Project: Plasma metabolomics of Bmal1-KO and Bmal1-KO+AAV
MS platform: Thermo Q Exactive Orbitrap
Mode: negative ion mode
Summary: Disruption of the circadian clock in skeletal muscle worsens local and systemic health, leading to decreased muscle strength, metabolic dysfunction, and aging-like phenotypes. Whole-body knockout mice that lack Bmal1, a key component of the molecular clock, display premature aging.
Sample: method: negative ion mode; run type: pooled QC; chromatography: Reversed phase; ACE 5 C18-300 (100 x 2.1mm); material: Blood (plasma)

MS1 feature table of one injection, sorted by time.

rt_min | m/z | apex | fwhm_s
7.77 | 674.236 | 7.4e4 | 3
7.77 | 103.003 | 6.6e4 | 3
7.77 | 393.034 | 6.5e4 | 3
7.77 | 448.147 | 6.3e4 | 2
7.77 | 429.153 | 3.3e4 | 2
7.77 | 409.183 | 3.2e4 | 2
7.77 | 304.078 | 3.1e4 | 3
7.78 | 529.178 | 1.7e5 | 3
7.78 | 199.061 | 9.9e4 | 4
7.78 | 157.050 | 8.4e4 | 3
7.78 | 154.063 | 7.4e4 | 2
7.78 | 407.172 | 7.4e4 | 1
7.78 | 554.137 | 6.4e4 | 3
7.78 | 99.008 | 6.1e4 | 11
7.78 | 887.354 | 2.7e4 | 3
7.78 | 726.251 | 2.3e4 | 2
7.78 | 851.384 | 1.1e5 | 3
7.78 | 92.006 | 1.0e5 | 7
7.78 | 453.166 | 4.7e4 | 2
7.78 | 229.070 | 4.4e4 | 6
7.78 | 173.045 | 4.3e4 | 4
7.78 | 263.054 | 4.1e4 | 1
7.78 | 231.088 | 4.0e4 | 2
7.78 | 73.014 | 2.2e4 | 1
7.78 | 505.185 | 5.4e4 | 3
7.78 | 169.014 | 3.7e4 | 1
7.78 | 127.015 | 3.6e4 | 1
7.79 | 500.160 | 7.6e4 | 2
7.79 | 732.269 | 5.4e4 | 2
7.79 | 184.991 | 4.0e4 | 2
7.79 | 169.051 | 3.7e4 | 3
7.79 | 217.072 | 3.6e4 | 4
7.79 | 326.059 | 3.2e4 | 1
7.79 | 290.062 | 1.7e5 | 5
7.79 | 139.003 | 4.0e4 | 3
7.79 | 153.019 | 3.8e4 | 5
7.79 | 322.070 | 3.2e4 | 1
7.79 | 175.097 | 3.0e4 | 4
7.79 | 255.087 | 2.3e4 | 3
7.79 | 296.070 | 8.3e4 | 3
